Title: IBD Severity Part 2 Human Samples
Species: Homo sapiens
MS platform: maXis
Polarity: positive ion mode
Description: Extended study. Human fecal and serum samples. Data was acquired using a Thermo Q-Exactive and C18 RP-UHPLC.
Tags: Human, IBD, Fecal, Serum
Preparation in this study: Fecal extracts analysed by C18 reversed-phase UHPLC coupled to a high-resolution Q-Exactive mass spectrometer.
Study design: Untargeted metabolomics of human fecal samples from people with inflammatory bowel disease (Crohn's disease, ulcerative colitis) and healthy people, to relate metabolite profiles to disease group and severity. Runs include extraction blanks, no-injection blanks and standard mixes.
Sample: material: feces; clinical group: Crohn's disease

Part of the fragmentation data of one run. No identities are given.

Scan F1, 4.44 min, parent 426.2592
124.076(64);180.931(55);203.140(44);304.126(76);347.070(48);353.251(100);371.253(73);399.239(63);408.239(79);408.739(57);417.241(52);417.746(65)

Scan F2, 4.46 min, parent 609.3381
119.089(3);124.074(8);164.073(5);180.102(100);181.105(14);182.079(3);287.135(4);303.170(63);304.172(24);306.310(3);317.148(4);484.242(10);485.245(4);487.257(3)

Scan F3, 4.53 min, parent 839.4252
380.145(4);429.262(100);430.264(45);431.265(9);432.275(4);469.331(32);470.336(8);503.085(4)

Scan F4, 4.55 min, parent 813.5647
319.240(1);335.235(1);337.254(5);353.246(5);355.263(100);356.267(21);357.273(2);369.241(1);371.258(6);373.274(56);374.276(13);387.252(2);391.286(6);392.286(1)

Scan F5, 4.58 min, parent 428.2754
147.116(6);159.118(6);173.132(5);207.138(4);213.161(6);319.240(7);337.254(8);355.263(100);356.266(24);373.274(15);393.210(4);411.222(5);413.270(5);428.278(27)

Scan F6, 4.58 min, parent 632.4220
337.251(6);355.263(100);356.269(23);357.265(5);373.274(33);374.275(16);410.256(5);418.256(5);419.261(7);427.261(10);428.268(9);447.236(5);623.403(6);632.415(8)

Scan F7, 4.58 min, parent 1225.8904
355.264(43);356.267(11);373.274(100);374.277(20);375.275(5);391.287(26);392.282(5);781.559(4);799.571(24);800.574(7);801.571(4);817.581(68);818.587(33);819.606(6)

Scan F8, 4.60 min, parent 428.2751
107.087(9);133.102(12);173.141(7);201.157(6);213.164(7);237.166(7);263.198(8);337.254(17);355.263(100);356.267(43);373.273(11);411.253(7);413.269(6);428.276(37)

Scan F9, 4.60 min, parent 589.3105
343.165(6);346.191(7);348.207(20);349.211(7);392.197(9);405.204(5);406.212(16);421.237(17);447.212(7);464.218(100);465.225(79);466.229(35);467.234(8);589.302(27)

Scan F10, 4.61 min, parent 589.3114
299.139(9);333.183(6);346.191(13);348.207(24);349.209(7);392.197(11);405.206(7);406.212(20);421.236(20);447.217(8);464.218(100);465.225(82);466.229(28);589.303(17)

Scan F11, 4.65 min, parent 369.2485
82.065(40);93.068(61);107.085(33);119.086(31);133.103(28);135.117(41);157.101(29);159.116(25);174.126(25);175.147(44);197.133(31);235.169(100);236.168(26);353.246(28)

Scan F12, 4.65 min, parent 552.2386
147.114(8);357.277(8);395.227(72);396.226(23);413.236(100);414.241(27);431.246(59);432.252(14);449.258(12);493.192(47);494.191(17);511.206(47);512.207(18);529.215(17)
